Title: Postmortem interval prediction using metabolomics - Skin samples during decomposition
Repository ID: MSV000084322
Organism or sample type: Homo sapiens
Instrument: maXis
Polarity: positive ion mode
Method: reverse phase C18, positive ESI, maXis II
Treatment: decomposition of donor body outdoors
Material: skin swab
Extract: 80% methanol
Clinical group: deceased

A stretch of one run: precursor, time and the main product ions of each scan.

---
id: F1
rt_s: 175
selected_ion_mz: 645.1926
mz_array: [149.066, 181.051, 182.056, 199.065, 315.115, 329.113, 331.125, 337.125, 343.044, 343.090]
intensity_array: [17, 100, 11, 17, 12, 9, 8, 8, 11, 19]

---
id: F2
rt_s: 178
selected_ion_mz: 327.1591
mz_array: [95.054, 125.048, 145.064, 163.052, 163.075, 283.101, 295.042, 309.194, 325.185, 325.204]
intensity_array: [29, 27, 29, 43, 100, 30, 27, 34, 35, 49]

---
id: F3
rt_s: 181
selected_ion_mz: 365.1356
mz_array: [109.054, 133.022, 158.117, 191.099, 197.059, 199.100, 267.102, 347.187, 363.123, 365.131]
intensity_array: [5, 7, 5, 4, 5, 5, 5, 5, 4, 100]

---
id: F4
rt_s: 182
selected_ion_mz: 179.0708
mz_array: [91.049, 133.087, 147.044, 150.072, 162.065, 179.067]
intensity_array: [4, 8, 13, 8, 3, 100]

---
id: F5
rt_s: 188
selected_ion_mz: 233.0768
mz_array: [124.037, 137.090, 202.072, 233.080]
intensity_array: [2, 9, 12, 100]

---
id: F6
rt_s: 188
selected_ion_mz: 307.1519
mz_array: [115.077, 168.129, 187.158, 211.103, 243.951, 267.059, 267.128, 289.142, 305.147, 307.153]
intensity_array: [8, 6, 8, 11, 8, 9, 10, 15, 7, 100]

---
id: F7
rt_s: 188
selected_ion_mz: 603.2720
mz_array: [171.068, 181.048, 182.047, 207.052, 261.112, 291.115, 295.108, 337.106, 365.139, 444.169]
intensity_array: [22, 27, 23, 43, 43, 24, 25, 39, 100, 21]

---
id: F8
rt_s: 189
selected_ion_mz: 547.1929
mz_array: [181.046, 185.116, 233.072, 267.062, 267.165, 337.100, 338.079, 338.117, 343.098, 344.092]
intensity_array: [9, 5, 17, 5, 10, 100, 7, 16, 5, 5]

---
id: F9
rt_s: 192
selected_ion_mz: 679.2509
mz_array: [249.105, 335.190, 337.104, 338.105, 339.088, 339.194, 365.136, 366.132, 367.143, 510.008]
intensity_array: [3, 3, 71, 14, 4, 3, 100, 36, 4, 3]

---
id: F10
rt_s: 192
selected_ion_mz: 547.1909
mz_array: [140.109, 181.044, 233.072, 261.102, 284.162, 322.075, 337.035, 337.099, 338.102, 343.108]
intensity_array: [7, 12, 15, 6, 7, 5, 10, 100, 30, 6]

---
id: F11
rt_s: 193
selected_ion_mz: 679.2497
mz_array: [181.048, 335.179, 336.193, 337.044, 337.104, 338.113, 365.048, 365.132, 366.136, 367.136]
intensity_array: [5, 5, 5, 5, 77, 16, 4, 100, 22, 4]

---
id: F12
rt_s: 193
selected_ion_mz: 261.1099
mz_array: [97.081, 103.019, 139.096, 165.134, 173.020, 181.122, 182.986, 183.130, 227.127, 242.083]
intensity_array: [92, 66, 87, 89, 63, 59, 73, 78, 100, 86]

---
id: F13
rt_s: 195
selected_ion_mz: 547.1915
mz_array: [181.041, 181.066, 233.078, 235.084, 337.035, 337.103, 338.056, 338.106, 343.112, 492.275]
intensity_array: [11, 3, 10, 4, 7, 100, 4, 24, 6, 3]

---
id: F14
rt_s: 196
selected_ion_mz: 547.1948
mz_array: [149.057, 181.051, 182.045, 185.086, 199.060, 233.076, 337.103, 338.111, 339.103, 343.107]
intensity_array: [4, 18, 5, 5, 5, 13, 100, 27, 5, 5]

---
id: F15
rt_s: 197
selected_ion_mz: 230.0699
mz_array: [105.033, 106.039, 145.019, 149.061, 150.064, 160.994, 197.011, 212.091, 215.019, 230.071]
intensity_array: [100, 23, 20, 52, 53, 34, 22, 19, 43, 38]

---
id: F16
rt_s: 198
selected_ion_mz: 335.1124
mz_array: [105.035, 145.021, 149.055, 160.973, 163.024, 179.001, 230.071, 267.049, 285.031, 285.064]
intensity_array: [72, 16, 26, 15, 22, 19, 100, 53, 16, 36]

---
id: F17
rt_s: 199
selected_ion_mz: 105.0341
mz_array: [104.903, 105.034, 105.198, 105.441]
intensity_array: [19, 100, 6, 15]

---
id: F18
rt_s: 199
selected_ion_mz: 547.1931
mz_array: [163.082, 181.031, 181.054, 233.079, 234.079, 337.013, 337.103, 338.098, 339.100]
intensity_array: [2, 2, 6, 14, 3, 3, 100, 12, 4]

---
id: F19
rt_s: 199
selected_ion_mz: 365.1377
mz_array: [125.063, 167.072, 171.084, 222.087, 227.146, 229.173, 231.033, 239.129, 363.159, 365.136]
intensity_array: [6, 5, 4, 4, 4, 4, 4, 4, 5, 100]

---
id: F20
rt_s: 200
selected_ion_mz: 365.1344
mz_array: [117.095, 183.059, 239.815, 309.145, 309.172, 313.111, 345.140, 347.186, 363.183, 365.131]
intensity_array: [4, 4, 5, 6, 6, 4, 4, 4, 8, 100]

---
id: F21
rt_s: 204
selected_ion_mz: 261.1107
mz_array: [129.085, 183.081, 243.155]
intensity_array: [100, 66, 77]

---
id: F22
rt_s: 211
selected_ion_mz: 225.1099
mz_array: [109.033, 119.089, 151.119, 179.087, 183.026, 189.093, 203.066, 207.121, 209.122, 225.109]
intensity_array: [14, 12, 16, 23, 16, 21, 17, 14, 15, 100]

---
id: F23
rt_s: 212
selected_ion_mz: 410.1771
mz_array: [139.113, 176.066, 191.109, 207.025, 233.074, 253.157, 266.053, 352.223, 408.212, 410.177]
intensity_array: [5, 6, 5, 5, 6, 5, 5, 6, 6, 100]

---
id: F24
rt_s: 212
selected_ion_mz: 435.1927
mz_array: [121.038, 143.057, 149.135, 209.036, 233.072, 247.117, 253.044, 313.038, 314.044, 435.188]
intensity_array: [51, 23, 26, 21, 51, 20, 20, 22, 22, 100]

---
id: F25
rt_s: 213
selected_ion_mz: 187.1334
mz_array: [97.096, 105.021, 123.120, 127.095, 146.953, 151.111, 163.099, 168.115, 169.123, 187.130]
intensity_array: [15, 22, 36, 17, 22, 14, 25, 29, 26, 100]

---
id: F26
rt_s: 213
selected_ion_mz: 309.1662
mz_array: [108.053, 123.082, 200.987, 211.143, 217.173, 223.143, 272.133, 283.026, 286.079, 309.167]
intensity_array: [12, 12, 15, 14, 25, 12, 14, 18, 15, 100]

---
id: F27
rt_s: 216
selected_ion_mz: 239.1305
mz_array: [81.069, 95.085, 105.031, 109.106, 117.081, 163.057, 163.076, 164.045, 221.117, 221.152]
intensity_array: [19, 15, 13, 18, 11, 42, 100, 9, 8, 15]

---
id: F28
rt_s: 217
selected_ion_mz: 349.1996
mz_array: [107.047, 132.039, 137.046, 185.088, 235.158, 276.204, 287.199, 301.086, 347.251, 349.199]
intensity_array: [18, 14, 20, 15, 16, 14, 16, 14, 18, 100]

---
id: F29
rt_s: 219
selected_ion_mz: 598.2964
mz_array: [184.041, 184.073, 242.143, 263.161, 283.159, 321.130, 366.144, 397.210, 407.027, 598.297]
intensity_array: [7, 100, 7, 10, 8, 8, 6, 7, 10, 41]

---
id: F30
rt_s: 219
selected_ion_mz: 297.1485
mz_array: [107.049, 108.047, 123.114, 159.086, 210.075, 253.121, 261.142, 265.018, 275.261, 297.145]
intensity_array: [100, 28, 32, 39, 26, 29, 43, 26, 31, 91]

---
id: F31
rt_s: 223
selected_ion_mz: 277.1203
mz_array: [124.076, 159.114, 216.084, 218.082, 232.088, 242.099, 259.077, 259.223, 262.085, 277.122]
intensity_array: [22, 30, 17, 15, 14, 15, 18, 15, 13, 100]

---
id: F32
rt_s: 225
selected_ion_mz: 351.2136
mz_array: [151.085, 221.099, 249.140, 299.077, 307.171, 333.211, 349.135, 349.159, 349.200, 351.210]
intensity_array: [10, 5, 7, 6, 5, 6, 10, 13, 7, 100]

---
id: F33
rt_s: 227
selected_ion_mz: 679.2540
mz_array: [243.108, 335.162, 335.183, 337.022, 337.106, 338.087, 338.111, 339.113, 365.134, 366.139]
intensity_array: [3, 6, 5, 5, 64, 8, 10, 4, 100, 25]

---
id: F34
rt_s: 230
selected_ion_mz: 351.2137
mz_array: [105.033, 162.064, 195.142, 227.141, 249.131, 323.094, 333.302, 335.238, 349.152, 351.212]
intensity_array: [5, 4, 3, 3, 3, 4, 4, 3, 4, 100]

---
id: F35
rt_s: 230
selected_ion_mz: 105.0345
mz_array: [105.035]
intensity_array: [100]

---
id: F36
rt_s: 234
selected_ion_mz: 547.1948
mz_array: [110.071, 185.078, 233.076, 234.096, 271.095, 337.013, 337.105, 337.173, 338.108, 339.112]
intensity_array: [3, 3, 19, 5, 3, 3, 100, 3, 19, 10]

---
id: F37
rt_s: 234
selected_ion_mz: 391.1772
mz_array: [217.147, 231.123, 245.114, 245.134, 269.190, 373.225, 374.219, 389.146, 389.200, 391.175]
intensity_array: [44, 19, 22, 18, 18, 23, 19, 30, 23, 100]

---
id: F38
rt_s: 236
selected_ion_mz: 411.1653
mz_array: [143.072, 163.109, 173.100, 173.137, 189.110, 193.127, 241.074, 293.210, 393.222, 409.255]
intensity_array: [69, 61, 61, 75, 87, 100, 53, 62, 62, 79]

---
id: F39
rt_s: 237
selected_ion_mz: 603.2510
mz_array: [261.014, 261.107, 262.118, 286.023, 293.153, 363.171, 365.135, 366.074, 366.131, 367.133]
intensity_array: [3, 16, 3, 3, 3, 3, 100, 5, 26, 4]

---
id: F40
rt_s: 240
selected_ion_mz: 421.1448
mz_array: [180.980, 229.155, 267.164, 277.217, 311.147, 359.204, 367.249, 401.251, 419.213, 421.139]
intensity_array: [12, 8, 6, 7, 6, 6, 8, 8, 13, 100]

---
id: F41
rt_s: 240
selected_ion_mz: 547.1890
mz_array: [150.064, 167.071, 180.103, 233.070, 277.144, 295.100, 337.007, 337.104, 338.046, 338.107]
intensity_array: [3, 3, 3, 13, 3, 3, 3, 100, 7, 14]

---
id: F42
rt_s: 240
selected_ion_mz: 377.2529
mz_array: [95.085, 105.068, 149.060, 189.117, 217.129, 357.196, 359.151, 359.212, 359.263, 360.224]
intensity_array: [29, 26, 100, 40, 35, 30, 36, 33, 54, 52]

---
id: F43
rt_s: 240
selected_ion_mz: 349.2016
mz_array: [148.940, 163.106, 233.086, 233.138, 281.024, 311.225, 329.159, 331.160, 343.090, 347.185]
intensity_array: [59, 66, 83, 100, 72, 77, 62, 82, 88, 83]

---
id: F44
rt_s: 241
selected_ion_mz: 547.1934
mz_array: [95.053, 120.046, 234.078, 237.095, 331.060, 337.098, 338.091, 338.113, 515.199, 545.309]
intensity_array: [17, 12, 16, 13, 12, 100, 21, 14, 13, 16]

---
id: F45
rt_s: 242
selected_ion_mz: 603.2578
mz_array: [261.074, 261.113, 262.114, 315.093, 365.135, 366.138, 367.138, 367.177, 409.076, 565.324]
intensity_array: [3, 22, 5, 4, 100, 30, 6, 2, 2, 2]

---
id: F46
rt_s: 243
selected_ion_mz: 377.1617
mz_array: [105.031, 149.063, 160.986, 163.077, 197.009, 249.107, 258.078, 258.104, 313.033, 313.094]
intensity_array: [30, 74, 23, 34, 25, 34, 37, 100, 29, 75]

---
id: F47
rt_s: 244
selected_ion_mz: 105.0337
mz_array: [100.544, 105.033]
intensity_array: [3, 100]

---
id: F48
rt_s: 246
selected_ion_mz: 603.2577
mz_array: [261.051, 261.111, 262.111, 295.074, 365.137, 366.097, 366.139, 367.140, 367.208]
intensity_array: [2, 24, 6, 2, 100, 6, 17, 4, 3]

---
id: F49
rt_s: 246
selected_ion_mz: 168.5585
mz_array: [81.068, 105.035, 110.868, 123.116, 148.982]
intensity_array: [10, 100, 5, 10, 7]

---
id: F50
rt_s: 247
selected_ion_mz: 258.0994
mz_array: [105.035, 117.094, 163.077, 164.079, 179.005, 197.012, 197.083, 215.016, 239.123, 240.132]
intensity_array: [41, 30, 79, 72, 36, 100, 50, 72, 32, 67]

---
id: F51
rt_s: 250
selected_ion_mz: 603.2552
mz_array: [259.090, 261.105, 262.118, 289.095, 365.135, 366.091, 366.135, 367.148, 369.194, 559.309]
intensity_array: [10, 27, 13, 6, 100, 8, 16, 6, 8, 6]

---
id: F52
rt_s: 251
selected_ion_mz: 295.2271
mz_array: [93.075, 109.054, 151.075, 159.103, 189.116, 191.145, 231.208, 241.160, 277.212, 278.224]
intensity_array: [14, 14, 15, 14, 19, 14, 14, 15, 100, 23]

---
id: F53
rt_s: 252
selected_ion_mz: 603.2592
mz_array: [259.094, 261.109, 262.096, 337.084, 365.067, 365.137, 366.134, 367.150, 369.192, 393.195]
intensity_array: [22, 29, 6, 10, 8, 100, 30, 8, 7, 7]

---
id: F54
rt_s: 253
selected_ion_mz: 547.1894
mz_array: [125.052, 227.120, 233.082, 249.023, 295.080, 336.212, 337.048, 337.106, 338.114, 339.085]
intensity_array: [4, 4, 16, 5, 4, 6, 8, 100, 16, 9]

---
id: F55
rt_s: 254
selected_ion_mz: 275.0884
mz_array: [151.113, 177.087, 228.249, 255.030, 255.154, 275.085]
intensity_array: [12, 11, 4, 13, 10, 100]

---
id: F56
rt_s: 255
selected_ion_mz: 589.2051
mz_array: [192.097, 195.118, 261.009, 275.082, 337.094, 338.104, 375.208, 379.217, 515.222, 586.283]
intensity_array: [17, 20, 17, 19, 100, 21, 19, 17, 18, 18]

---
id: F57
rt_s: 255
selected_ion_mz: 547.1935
mz_array: [95.044, 133.971, 233.076, 234.077, 235.971, 267.019, 269.008, 337.104, 338.104, 413.293]
intensity_array: [5, 6, 21, 5, 4, 5, 4, 100, 26, 4]

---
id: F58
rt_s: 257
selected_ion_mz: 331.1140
mz_array: [124.083, 141.090, 149.008, 149.061, 150.063, 177.096, 259.188, 293.214, 296.190, 331.113]
intensity_array: [7, 8, 8, 100, 13, 6, 6, 9, 6, 81]

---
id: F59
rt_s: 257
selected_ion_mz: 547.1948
mz_array: [183.047, 233.082, 261.097, 277.188, 337.104, 338.056, 338.102, 386.227, 493.104, 545.220]
intensity_array: [8, 13, 5, 5, 100, 5, 12, 5, 5, 6]

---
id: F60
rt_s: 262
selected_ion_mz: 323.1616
mz_array: [95.046, 119.077, 129.048, 209.110, 239.051, 252.077, 287.135, 305.245, 307.183, 323.157]
intensity_array: [6, 7, 9, 7, 7, 9, 7, 10, 9, 100]

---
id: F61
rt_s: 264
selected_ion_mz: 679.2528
mz_array: [227.135, 285.097, 337.103, 338.110, 351.191, 351.218, 365.134, 366.065, 366.141, 367.151]
intensity_array: [3, 3, 56, 17, 6, 8, 100, 4, 31, 6]

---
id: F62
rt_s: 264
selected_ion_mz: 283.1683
mz_array: [107.050, 121.108, 129.099, 179.000, 183.120, 231.139, 237.101, 247.243, 265.244, 283.166]
intensity_array: [100, 17, 16, 19, 16, 15, 17, 20, 16, 63]

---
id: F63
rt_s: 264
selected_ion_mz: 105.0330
mz_array: [84.956, 105.033]
intensity_array: [11, 100]

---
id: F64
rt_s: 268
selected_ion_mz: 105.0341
mz_array: [104.990, 105.007, 105.029, 105.062, 105.098]
intensity_array: [16, 5, 100, 21, 4]

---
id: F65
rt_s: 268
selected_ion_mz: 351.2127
mz_array: [124.112, 259.085, 259.205, 261.103, 273.080, 333.172, 335.209, 349.178, 349.207, 351.210]
intensity_array: [14, 13, 13, 13, 15, 13, 26, 20, 31, 100]

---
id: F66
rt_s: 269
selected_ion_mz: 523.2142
mz_array: [178.093, 205.157, 311.229, 343.141, 403.162, 463.163, 508.014, 520.357, 521.338, 523.214]
intensity_array: [16, 16, 15, 18, 15, 17, 17, 16, 20, 100]

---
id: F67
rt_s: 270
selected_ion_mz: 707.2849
mz_array: [296.156, 337.085, 364.988, 365.135, 366.137, 381.065, 383.181, 393.220, 395.211, 455.262]
intensity_array: [8, 8, 9, 100, 32, 9, 11, 11, 20, 9]

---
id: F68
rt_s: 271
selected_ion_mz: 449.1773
mz_array: [125.093, 227.135, 233.082, 245.135, 246.140, 259.155, 333.089, 395.987, 411.240, 430.249]
intensity_array: [29, 34, 31, 43, 29, 100, 49, 30, 39, 50]

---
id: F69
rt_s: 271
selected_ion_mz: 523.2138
mz_array: [181.076, 201.134, 261.084, 261.110, 331.066, 337.087, 340.281, 463.179, 521.262, 523.212]
intensity_array: [29, 32, 27, 30, 58, 44, 30, 29, 44, 100]

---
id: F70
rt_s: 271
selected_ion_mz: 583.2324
mz_array: [191.031, 201.123, 203.128, 261.117, 337.077, 352.233, 501.082, 521.249, 524.232, 583.236]
intensity_array: [19, 30, 12, 16, 22, 12, 13, 15, 20, 100]

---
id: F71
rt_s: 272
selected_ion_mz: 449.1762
mz_array: [161.049, 199.007, 227.136, 245.150, 393.079, 411.237, 430.286, 447.223, 447.257, 449.173]
intensity_array: [9, 8, 8, 8, 8, 10, 8, 10, 15, 100]

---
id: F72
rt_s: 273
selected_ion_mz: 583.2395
mz_array: [201.129, 254.055, 267.148, 337.094, 403.166, 463.201, 483.332, 523.212, 581.323, 583.231]
intensity_array: [37, 28, 31, 77, 33, 42, 26, 59, 45, 100]

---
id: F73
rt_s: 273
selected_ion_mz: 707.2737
mz_array: [93.070, 337.058, 365.071, 365.132, 366.115, 366.146, 391.206, 409.056, 421.397, 475.134]
intensity_array: [5, 5, 11, 100, 10, 23, 7, 5, 6, 5]

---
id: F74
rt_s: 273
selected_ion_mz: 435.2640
mz_array: [155.098, 225.095, 227.115, 227.140, 301.059, 313.094, 371.116, 433.183, 433.210, 433.305]
intensity_array: [79, 43, 47, 43, 46, 40, 39, 63, 100, 45]

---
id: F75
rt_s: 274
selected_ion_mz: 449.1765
mz_array: [97.099, 185.116, 241.147, 259.144, 261.103, 323.142, 429.255, 431.262, 447.254, 449.176]
intensity_array: [15, 15, 38, 15, 17, 17, 46, 16, 18, 100]

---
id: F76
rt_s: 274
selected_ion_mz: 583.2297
mz_array: [107.087, 172.104, 201.117, 228.879, 251.057, 286.044, 309.210, 365.130, 463.195, 581.349]
intensity_array: [42, 41, 49, 42, 48, 41, 50, 82, 100, 62]

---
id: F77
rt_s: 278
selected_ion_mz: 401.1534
mz_array: [125.065, 163.056, 163.073, 183.055, 399.046, 399.080, 399.234, 399.294, 399.319, 401.151]
intensity_array: [16, 16, 23, 14, 14, 19, 23, 26, 20, 100]

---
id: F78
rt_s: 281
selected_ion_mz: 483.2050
mz_array: [107.055, 204.003, 223.154, 261.107, 262.115, 283.025, 296.973, 309.117, 481.204, 483.211]
intensity_array: [10, 11, 11, 100, 22, 10, 12, 13, 14, 10]

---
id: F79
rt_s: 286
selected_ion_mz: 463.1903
mz_array: [137.105, 165.090, 192.152, 245.147, 246.129, 247.151, 251.137, 261.107, 403.147, 463.197]
intensity_array: [24, 26, 19, 20, 24, 21, 27, 20, 26, 100]

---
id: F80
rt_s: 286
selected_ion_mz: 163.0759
mz_array: [105.036, 106.037, 140.996, 163.073]
intensity_array: [62, 13, 11, 100]

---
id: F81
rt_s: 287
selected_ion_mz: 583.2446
mz_array: [241.141, 259.028, 261.087, 269.136, 287.116, 337.101, 338.110, 339.112, 503.272, 581.278]
intensity_array: [6, 6, 7, 7, 6, 100, 26, 7, 6, 10]

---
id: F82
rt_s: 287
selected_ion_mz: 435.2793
mz_array: [139.043, 158.106, 231.112, 273.070, 279.224, 333.154, 419.261, 433.223, 433.255, 435.280]
intensity_array: [30, 19, 18, 22, 19, 18, 19, 34, 27, 100]

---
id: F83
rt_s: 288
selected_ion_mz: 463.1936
mz_array: [131.094, 143.111, 163.074, 164.100, 213.057, 233.082, 347.097, 461.197, 461.268, 463.193]
intensity_array: [8, 11, 7, 7, 6, 9, 8, 9, 7, 100]

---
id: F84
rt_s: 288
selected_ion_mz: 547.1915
mz_array: [95.051, 185.055, 233.072, 245.143, 261.110, 337.104, 338.107, 339.092, 545.249, 545.304]
intensity_array: [4, 5, 12, 7, 8, 100, 18, 5, 5, 7]

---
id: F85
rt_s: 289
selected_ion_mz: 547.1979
mz_array: [233.080, 234.061, 234.093, 337.036, 337.100, 338.099, 387.190, 545.279, 545.317, 545.354]
intensity_array: [20, 4, 4, 11, 100, 16, 4, 4, 5, 7]

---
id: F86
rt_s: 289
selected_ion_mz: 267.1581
mz_array: [111.078, 113.096, 136.078, 178.167, 220.053, 249.146, 249.168, 249.219, 250.147, 250.171]
intensity_array: [100, 37, 93, 44, 70, 37, 51, 37, 39, 64]

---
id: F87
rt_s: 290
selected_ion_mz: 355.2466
mz_array: [137.103, 163.076, 187.134, 197.084, 279.051, 295.039, 297.159, 337.247, 353.227, 355.243]
intensity_array: [20, 15, 17, 22, 20, 17, 15, 16, 46, 100]

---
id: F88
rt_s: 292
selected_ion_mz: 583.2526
mz_array: [175.090, 191.094, 267.161, 269.133, 337.095, 338.110, 353.173, 565.313, 581.226, 581.311]
intensity_array: [17, 14, 16, 28, 100, 43, 14, 16, 16, 18]

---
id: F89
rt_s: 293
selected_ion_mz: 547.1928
mz_array: [233.073, 335.216, 337.032, 337.102, 338.114, 349.169, 388.225, 455.150, 545.257, 545.326]
intensity_array: [19, 3, 6, 100, 12, 4, 4, 4, 4, 4]

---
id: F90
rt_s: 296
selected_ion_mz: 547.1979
mz_array: [97.065, 143.104, 233.077, 234.087, 336.971, 337.036, 337.103, 338.111, 351.225, 545.340]
intensity_array: [6, 3, 15, 3, 3, 4, 100, 24, 3, 6]

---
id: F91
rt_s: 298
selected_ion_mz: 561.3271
mz_array: [125.100, 189.109, 227.117, 228.127, 355.202, 373.223, 387.236, 401.189, 543.304, 561.335]
intensity_array: [45, 59, 40, 55, 50, 100, 42, 41, 74, 52]

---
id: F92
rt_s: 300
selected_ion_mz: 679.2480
mz_array: [335.220, 337.033, 337.104, 338.107, 339.118, 363.159, 364.886, 365.134, 366.140, 367.141]
intensity_array: [2, 2, 58, 12, 3, 2, 2, 100, 29, 9]

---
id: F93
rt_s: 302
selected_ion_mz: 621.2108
mz_array: [250.073, 297.159, 307.094, 335.184, 337.081, 337.117, 411.260, 448.252, 619.168, 619.321]
intensity_array: [21, 20, 100, 22, 19, 44, 20, 22, 20, 38]

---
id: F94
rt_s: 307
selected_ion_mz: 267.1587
mz_array: [155.046, 169.089, 233.113, 245.070, 249.124, 249.159, 250.179]
intensity_array: [22, 50, 34, 100, 45, 47, 66]

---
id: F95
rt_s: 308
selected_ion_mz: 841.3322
mz_array: [279.167, 339.192, 429.193, 455.203, 542.829, 721.293, 722.344, 781.328, 782.324, 841.330]
intensity_array: [7, 9, 8, 7, 10, 13, 9, 34, 13, 100]

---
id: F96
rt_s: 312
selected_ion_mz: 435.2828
mz_array: [119.086, 120.089, 121.042, 203.102, 263.175, 272.053, 416.213, 417.266, 418.283, 435.282]
intensity_array: [7, 7, 9, 7, 5, 6, 8, 27, 8, 100]

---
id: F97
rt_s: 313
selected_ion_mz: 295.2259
mz_array: [127.115, 145.094, 163.106, 165.125, 179.179, 189.118, 223.170, 277.207, 278.191, 279.229]
intensity_array: [18, 21, 17, 19, 17, 26, 21, 59, 29, 100]

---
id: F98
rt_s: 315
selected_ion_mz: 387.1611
mz_array: [154.928, 193.158, 227.114, 245.126, 269.212, 279.170, 293.208, 341.091, 341.131, 364.161]
intensity_array: [18, 23, 23, 18, 24, 22, 17, 20, 100, 37]

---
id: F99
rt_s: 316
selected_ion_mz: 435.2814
mz_array: [121.037, 139.022, 163.076, 207.133, 359.113, 399.268, 417.225, 417.267, 418.285, 435.277]
intensity_array: [14, 5, 5, 6, 5, 6, 7, 19, 8, 100]

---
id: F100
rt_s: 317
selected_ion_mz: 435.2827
mz_array: [121.045, 139.067, 266.142, 281.141, 351.176, 417.239, 417.287, 418.282, 433.245, 435.281]
intensity_array: [11, 6, 6, 7, 8, 8, 10, 11, 8, 100]
